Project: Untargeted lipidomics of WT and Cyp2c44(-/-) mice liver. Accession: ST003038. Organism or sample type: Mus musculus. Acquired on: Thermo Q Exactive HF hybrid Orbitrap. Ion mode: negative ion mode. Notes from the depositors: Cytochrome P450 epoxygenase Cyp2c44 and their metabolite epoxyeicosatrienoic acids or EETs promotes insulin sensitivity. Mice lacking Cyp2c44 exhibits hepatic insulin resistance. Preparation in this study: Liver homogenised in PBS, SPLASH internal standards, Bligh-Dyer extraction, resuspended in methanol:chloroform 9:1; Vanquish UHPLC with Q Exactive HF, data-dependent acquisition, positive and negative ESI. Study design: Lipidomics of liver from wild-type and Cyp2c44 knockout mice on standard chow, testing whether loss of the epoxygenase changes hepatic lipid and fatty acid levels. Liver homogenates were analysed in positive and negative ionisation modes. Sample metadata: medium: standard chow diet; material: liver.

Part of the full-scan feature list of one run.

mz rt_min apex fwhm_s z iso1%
517.3189 2.24 1.2e5 6 - -
377.1733 2.26 1.2e5 14 - -
207.1396 2.28 3.5e5 17 - -
211.1345 2.28 1.4e5 37 - -
498.9316 2.34 2.2e5 9 - -
655.1489 2.38 1.6e5 11 1 27
333.2084 2.38 1.2e5 26 - -
242.0828 2.40 8.1e5 12 1 19
335.2241 2.40 2.4e5 36 1 25
307.1564 2.40 1.2e5 14 - -
341.2344 2.44 7.3e5 20 1 21
367.2500 2.44 2.1e5 25 1 24
540.2737 2.48 1.7e5 19 1 22
353.1620 2.52 1.8e5 13 1 25
499.1723 2.52 1.1e5 11 1 29
313.2398 2.55 1.1e6 26 - -
311.2241 2.55 9.5e5 31 1 20
431.1845 2.55 4.4e5 11 1 25
421.2243 2.55 4.0e5 16 1 27
411.1949 2.55 2.3e5 11 1 28
271.0750 2.57 3.5e5 15 1 16
443.1933 2.57 1.1e5 13 - -
249.1502 2.59 2.4e5 13 1 16
400.1205 2.59 2.4e5 11 1 27
355.1232 2.59 1.5e5 10 - -
255.1972 2.61 6.3e5 11 1 17
385.1517 2.61 1.7e5 12 1 22
327.2190 2.67 4.5e5 17 1 21
314.2431 2.67 2.2e5 28 - -
413.1824 2.69 1.9e5 11 1 23
373.1431 2.73 7.1e5 10 1 22
441.1306 2.73 3.0e5 10 - -
355.2503 2.73 2.4e5 19 1 22
363.1144 2.73 1.3e5 10 - -
273.0906 2.75 1.4e5 10 - -
303.1978 2.77 3.2e5 19 1 22
359.2241 2.79 7.1e5 13 1 23
337.2398 2.79 5.6e5 13 1 24
425.1443 2.79 1.5e5 11 1 18
297.1542 2.84 2.5e5 20 1 17
265.1485 2.86 6.2e5 12 1 13
323.2240 2.86 2.4e5 13 1 22
628.3261 2.90 1.2e5 13 1 26
327.2553 2.92 2.9e5 15 1 21
279.1975 2.92 2.4e5 12 1 20
269.2129 2.98 2.8e5 13 1 20
540.2741 2.98 1.7e5 12 1 27
309.2086 2.99 6.6e5 19 1 19
459.2323 2.99 1.5e5 11 1 29
562.9576 3.02 2.0e5 16 - -
471.3128 3.02 1.0e5 11 - -
267.1609 3.04 1.1e5 9 - -
369.2657 3.06 2.5e5 21 1 22
413.1829 3.11 4.1e5 11 1 22
527.1598 3.11 1.3e5 8 1 37
405.2290 3.11 1.1e5 13 1 25
481.1701 3.13 1.6e5 8 1 21
293.2132 3.13 8.0e5 13 1 21
337.2398 3.13 5.2e5 12 1 23
408.2225 3.13 3.4e5 9 1 30
363.2555 3.13 2.7e5 18 1 24
225.0134 3.13 1.6e5 110 - -
437.2918 3.13 1.2e5 12 1 28
399.2763 3.17 1.7e5 34 1 28
384.2227 3.17 1.4e5 9 - -
325.2396 3.20 7.1e5 13 1 21
315.2551 3.20 2.5e5 10 1 19
483.3129 3.25 1.0e6 8 1 33
610.3155 3.25 2.3e5 7 1 32
315.1976 3.25 1.2e5 10 1 24
643.2896 3.25 1.1e5 10 1 37
586.3156 3.30 1.2e6 7 1 31
522.2635 3.36 4.1e5 9 1 30
562.3152 3.36 1.9e5 8 1 26
337.2396 3.38 4.8e5 10 1 22
455.3179 3.38 1.2e5 10 1 40
501.3234 3.43 1.5e5 10 - -
247.1707 3.43 1.2e5 8 - -
233.1551 3.46 1.0e6 10 1 17
544.2690 3.48 7.1e5 10 1 28
361.2395 3.48 6.5e5 9 1 24
474.2631 3.48 1.8e5 9 - -
311.1698 3.50 1.3e6 14 1 18
315.2550 3.50 1.1e6 10 1 20
568.2684 3.52 1.0e6 8 1 33
586.3154 3.52 5.0e5 7 1 30
419.2204 3.52 1.2e5 8 - -
363.2553 3.54 1.4e5 10 1 28
309.1752 3.58 5.2e5 10 1 15
522.2634 3.58 2.7e5 8 - -
321.2208 3.58 1.7e5 10 - -
339.2550 3.60 3.4e5 11 1 20
360.2223 3.60 1.9e5 8 1 26
375.1200 3.60 1.2e5 7 - -
331.2288 3.60 1.1e5 26 - -
498.2634 3.62 1.2e6 8 1 29
475.3071 3.62 3.6e5 8 1 34
578.2891 3.62 3.1e5 7 1 30
459.2317 3.62 2.3e5 7 1 28
555.2738 3.64 1.7e5 7 1 30
303.1975 3.64 1.6e5 8 - -
275.1657 3.66 3.4e5 8 1 18
442.1461 3.66 3.1e5 10 - -
379.2057 3.66 2.3e5 7 - -
475.2649 3.66 1.8e5 13 1 32
411.2162 3.66 1.8e5 8 1 25
325.2182 3.66 1.3e5 8 - -
311.1430 3.68 5.8e5 8 1 21
405.2289 3.68 4.0e5 12 1 22
443.1539 3.68 3.1e5 11 1 29
335.2240 3.68 2.1e5 10 1 20
395.1997 3.68 1.3e5 11 1 28
619.2893 3.70 1.2e6 8 1 33
552.2738 3.70 1.7e5 8 1 39
497.2741 3.70 1.5e5 12 - -
612.9541 3.70 1.2e5 11 - -
474.2631 3.72 4.9e5 8 - -
544.2688 3.74 4.3e5 8 1 29
359.2237 3.76 6.4e5 9 1 24
248.9609 3.76 1.8e5 62 - -
395.1539 3.78 5.6e5 11 1 29
394.1460 3.78 4.2e5 9 - -
363.2161 3.78 3.2e5 11 1 22
337.2396 3.78 2.1e5 9 1 21
440.1512 3.78 1.9e5 12 1 29
286.9446 3.78 1.6e5 8 - -
591.4633 3.78 1.5e5 11 1 49
378.1515 3.78 1.2e5 7 1 35
554.2885 3.78 1.2e5 7 - -
341.2131 3.80 9.2e5 7 1 23
512.2999 3.80 8.1e5 7 1 28
409.2966 3.80 2.6e5 14 1 27
331.2050 3.80 1.8e5 11 1 22
288.9418 3.80 1.6e5 8 - -
538.3157 3.82 8.3e5 8 1 31
485.3281 3.84 7.5e5 8 1 34
317.2129 3.84 6.3e5 15 1 22
578.2890 3.84 1.6e5 8 1 32
379.2052 3.86 2.4e5 7 1 30
555.2732 3.86 1.7e5 7 1 34
241.1812 3.86 1.1e5 8 - -
419.1543 3.88 2.2e5 6 - -
355.2047 3.88 2.0e5 6 - -
457.2218 3.88 1.2e5 12 - -
663.4632 3.88 1.0e5 5 - -
355.2861 3.90 6.3e5 12 1 25
353.2009 3.90 4.0e5 7 - -
639.4644 3.90 1.3e5 8 - -
341.2338 3.92 4.4e5 9 1 24
507.2730 3.92 3.3e5 7 1 30
221.1548 3.92 2.9e5 9 - -
301.2179 3.92 1.7e5 8 - -
522.2625 3.92 1.5e5 7 - -
387.2162 3.92 1.4e5 7 - -
911.5659 3.92 1.1e5 7 1 69
361.2391 3.94 8.7e5 7 1 25
862.5613 3.94 6.4e5 7 1 60
886.5609 3.94 2.5e5 5 1 63
483.3334 3.94 2.4e5 41 - -
335.2236 3.94 2.2e5 8 - -
616.1122 3.94 2.2e5 7 - -
277.1812 3.94 1.3e5 8 - -
346.1453 3.94 1.0e5 8 - -
680.3182 3.96 8.2e5 8 1 34
602.3025 3.96 4.3e5 7 1 39
552.3099 3.96 3.2e5 7 1 35
450.2631 3.96 2.9e5 8 1 28
612.0427 3.96 2.2e5 6 - -
612.6023 3.96 2.1e5 6 - -
878.5567 3.96 1.6e5 7 1 50
910.5614 3.98 2.4e5 7 - -
421.2266 3.98 1.3e5 7 - -
726.3100 3.98 1.1e5 7 1 57
629.3204 3.98 1.1e5 7 - -
395.2804 3.98 1.1e5 27 - -
442.1670 4.01 1.2e5 6 - -
621.3047 4.03 1.5e5 8 1 48
299.2596 4.05 2.2e5 14 - -
321.2441 4.05 2.0e5 11 - -
582.2845 4.05 1.5e5 6 - -
524.2058 4.05 1.2e5 7 - -
592.2657 4.07 9.2e5 8 1 33
353.2703 4.07 5.9e5 16 1 24
1071.5453 4.07 2.4e5 5 1 60
455.3384 4.07 2.0e5 27 1 25
434.2373 4.07 1.4e5 5 - -
608.2390 4.07 1.3e5 6 - -
521.3108 4.09 4.1e5 7 - -
249.1496 4.09 4.0e5 7 - -
397.2266 4.09 3.2e5 7 - -
624.2021 4.09 2.5e5 6 1 36
315.1971 4.09 2.1e5 7 - -
267.1967 4.09 1.6e5 7 - -
571.3853 4.09 1.2e5 74 - -
343.1408 4.09 1.1e5 119 - -
419.1539 4.09 1.1e5 14 - -
1017.5962 4.11 3.5e5 5 1 59
371.2807 4.11 2.1e5 19 - -
469.3173 4.11 1.6e5 41 - -
431.1926 4.11 1.3e5 79 - -
555.3538 4.11 1.1e5 53 - -
397.2962 4.13 4.9e5 20 1 29
1091.6112 4.13 4.0e5 6 1 72
552.3098 4.13 3.8e5 7 1 37
513.3434 4.13 1.9e5 39 - -
499.3289 4.13 1.3e5 29 - -
357.1564 4.13 1.3e5 100 - -
539.3586 4.13 1.2e5 55 - -
293.2126 4.15 7.6e5 8 - -
656.3184 4.15 4.7e5 6 1 36
1131.6636 4.15 4.6e5 8 1 65
578.3022 4.15 2.6e5 6 1 35
528.3097 4.15 2.3e5 6 - -
886.5610 4.15 1.4e5 7 1 55
543.3909 4.15 1.2e5 44 - -
1155.6636 4.17 6.3e5 6 1 70
1179.6640 4.17 2.6e5 5 - -
457.3178 4.17 2.0e5 29 1 36
200.1197 4.17 1.4e5 219 - -
507.2729 4.19 3.7e5 6 1 20
680.3183 4.19 3.3e5 6 - -
436.2529 4.19 2.3e5 7 1 31
602.3022 4.19 1.9e5 6 1 38
557.3701 4.19 1.5e5 34 - -
381.2653 4.19 1.1e5 22 - -
327.2546 4.21 4.6e5 10 1 21
439.3067 4.21 2.7e5 20 1 27
427.3067 4.21 2.7e5 33 - -
465.3225 4.21 1.5e5 19 - -
441.2524 4.21 1.3e5 7 - -
455.3022 4.21 1.2e5 48 - -
365.2700 4.23 8.8e5 8 1 26
556.3254 4.23 1.5e5 6 - -
537.3801 4.23 1.2e5 25 - -
391.2861 4.23 1.1e5 8 - -
632.3177 4.25 6.9e5 7 1 31
554.3021 4.25 4.7e5 6 1 23
504.3096 4.25 4.6e5 6 1 34
561.0145 4.25 2.8e5 7 - -
567.6769 4.25 2.7e5 7 - -
838.5613 4.25 2.2e5 5 1 76
321.2346 4.25 2.0e5 14 - -
385.2602 4.25 2.0e5 13 - -
969.5951 4.25 1.9e5 5 - -
862.5612 4.25 1.9e5 11 1 66
569.3687 4.25 1.6e5 39 - -
523.3645 4.25 1.2e5 70 - -
471.3327 4.25 1.2e5 20 - -
1019.6114 4.27 1.1e6 6 1 59
293.1797 4.27 7.7e5 7 1 15
521.3071 4.27 2.2e5 7 - -
500.4947 4.27 1.6e5 6 - -
553.3753 4.27 1.5e5 89 - -
413.2911 4.27 1.4e5 18 - -
844.5144 4.27 1.4e5 6 - -
485.2785 4.27 1.2e5 9 - -
583.3854 4.27 1.1e5 79 - -
343.2483 4.27 1.1e5 40 - -
1049.5642 4.29 1.1e6 6 1 68
250.1449 4.29 6.6e5 6 1 12
497.3491 4.29 3.1e5 21 - -
303.2337 4.29 2.3e5 66 - -
453.3022 4.29 2.2e5 6 - -
385.2967 4.29 2.2e5 14 1 34
453.3229 4.29 1.8e5 47 - -
525.3419 4.29 1.5e5 21 - -
355.2498 4.29 1.5e5 17 - -
442.3260 4.29 1.4e5 14 - -
485.3490 4.29 1.4e5 79 - -
624.2021 4.29 1.3e5 6 - -
615.4108 4.29 1.1e5 22 - -
600.2039 4.29 1.1e5 5 - -
379.2047 4.29 1.1e5 5 - -
321.2440 4.31 8.9e5 7 1 25
1001.5644 4.31 4.9e5 7 1 64
592.2656 4.31 4.8e5 7 1 28
425.2918 4.31 1.9e5 42 1 26
489.2779 4.31 1.6e5 5 - -
568.2654 4.33 4.0e5 7 1 25
662.9512 4.33 1.7e5 7 - -
499.3074 4.34 2.0e5 10 - -
653.3014 4.34 1.3e5 5 - -
389.2338 4.34 1.3e5 7 - -
359.2234 4.37 1.9e5 7 - -
369.3016 4.38 1.2e6 7 1 28
656.3180 4.38 3.4e5 6 - -
395.3171 4.38 3.3e5 12 1 27
528.3092 4.38 1.4e5 6 - -
578.3028 4.38 1.3e5 6 - -
430.3171 4.38 1.1e5 10 - -
305.1765 4.38 1.1e5 18 - -
483.2954 4.38 1.1e5 8 - -
544.2664 4.40 3.0e5 7 1 30
279.2335 4.40 2.2e5 263 - -
953.5646 4.40 1.4e5 5 - -
311.2601 4.42 4.7e5 7 1 22
493.2636 4.42 2.5e5 6 - -
335.2240 4.42 1.2e5 8 - -
325.1851 4.44 1.0e6 6 - -
381.3019 4.44 4.2e5 7 1 25
552.2741 4.44 2.0e5 6 - -
317.2129 4.47 2.8e5 9 - -
371.3174 4.47 2.3e5 9 1 23
411.3122 4.48 7.9e5 9 1 26
429.3228 4.48 1.3e5 24 - -
469.3540 4.50 6.2e5 13 1 26
379.2860 4.50 4.1e5 8 1 22
568.2652 4.50 3.7e5 8 1 27
371.2597 4.50 3.1e5 13 1 24
1001.5642 4.50 2.2e5 6 1 66
243.1966 4.50 1.8e5 7 - -
419.1935 4.50 1.3e5 129 - -
1027.5805 4.50 1.1e5 5 - -
1019.6115 4.52 7.0e5 6 1 58
1083.6638 4.52 5.1e5 5 1 60
632.3182 4.52 5.0e5 7 1 38
504.3096 4.52 2.8e5 7 - -
412.2533 4.52 2.6e5 6 1 37
554.3025 4.52 2.6e5 7 1 28
441.3228 4.54 4.5e5 13 - -
480.3334 4.54 2.3e5 7 - -
313.2757 4.54 2.2e5 9 - -
527.3588 4.56 1.9e5 25 1 30
552.3320 4.56 1.8e5 7 - -
571.2891 4.58 1.2e6 7 1 33
614.3464 4.58 9.8e5 6 1 29
341.2704 4.58 2.2e5 7 - -
471.3487 4.58 2.0e5 5 - -
542.3484 4.60 1.1e5 5 - -
297.2443 4.62 9.6e5 10 1 18
496.2689 4.62 6.1e5 7 1 25
313.2395 4.62 4.3e5 12 1 22
434.2376 4.64 6.5e5 5 1 27
544.2665 4.64 3.7e5 6 - -
528.2739 4.64 3.0e5 5 - -
345.2445 4.64 2.8e5 7 1 24
301.2182 4.64 1.4e5 6 - -
371.2599 4.66 2.2e5 12 1 22
456.3338 4.68 1.2e6 6 1 27
293.2129 4.70 6.2e5 6 1 18
438.2633 4.70 6.2e5 6 1 25
411.2163 4.70 1.4e5 5 - -
580.3186 4.70 1.1e5 5 - -
341.2132 4.72 4.6e5 6 - -
257.2127 4.72 2.5e5 8 1 16
658.3345 4.72 2.3e5 6 - -
493.2972 4.72 1.5e5 6 - -
406.2734 4.72 1.1e5 6 - -
347.2599 4.74 6.1e5 6 1 24
369.2655 4.76 1.7e5 12 - -
248.9608 4.76 1.5e5 23 - -
461.2681 4.76 1.4e5 9 1 31
225.0133 4.76 1.3e5 25 - -
614.3469 4.78 7.8e5 5 1 34
299.2601 4.78 3.6e5 20 1 21
303.2010 4.80 1.0e5 6 - -
552.3320 4.82 9.9e5 7 1 34
317.2132 4.84 9.9e5 5 1 22
597.3052 4.84 6.5e5 7 1 31
269.2127 4.84 6.0e5 7 1 19
323.2602 4.84 5.4e5 7 1 21
469.3332 4.84 2.8e5 5 - -
640.3629 4.84 2.2e5 6 - -
522.2843 4.86 1.7e5 7 1 31
653.3027 4.86 1.5e5 5 - -
669.3252 4.86 1.2e5 8 - -
445.2730 4.88 1.1e5 10 - -
506.2893 4.90 9.6e5 6 1 28
509.2891 4.90 6.0e5 7 1 26
381.3020 4.90 4.7e5 7 1 30
321.2444 4.90 1.6e5 13 - -
325.2757 4.90 1.5e5 12 - -
526.2947 4.92 1.1e6 6 1 30
337.2065 4.92 5.7e5 5 - -
483.2737 4.94 4.9e5 6 1 24
373.2754 4.94 3.2e5 6 - -
479.3383 4.94 2.3e5 6 1 30
714.3844 4.94 1.2e5 11 - -
464.2786 4.96 8.7e5 7 1 24
271.2282 4.96 3.8e5 9 1 18
490.2967 4.96 1.3e5 5 - -
608.3186 4.98 6.7e5 7 1 30
480.2738 4.98 5.4e5 5 1 29
264.1608 4.98 5.4e5 20 1 17
1035.6643 4.98 4.7e5 5 1 61
530.3030 4.98 3.2e5 6 - -
480.3098 4.98 3.1e5 6 1 32
614.3459 4.98 2.9e5 6 - -
347.2599 4.98 2.5e5 12 - -
552.3098 4.98 1.5e5 6 - -
590.3108 5.00 3.9e5 8 1 32
451.3437 5.00 3.7e5 9 1 28
393.3019 5.00 1.5e5 7 - -
550.3523 5.00 1.4e5 5 1 56
784.4265 5.04 2.2e5 10 1 42
798.4427 5.04 1.8e5 8 1 45
494.2894 5.04 1.3e5 5 - -
299.0966 5.06 2.3e5 5 - -
444.3335 5.06 1.7e5 5 - -
450.2634 5.06 1.6e5 7 - -
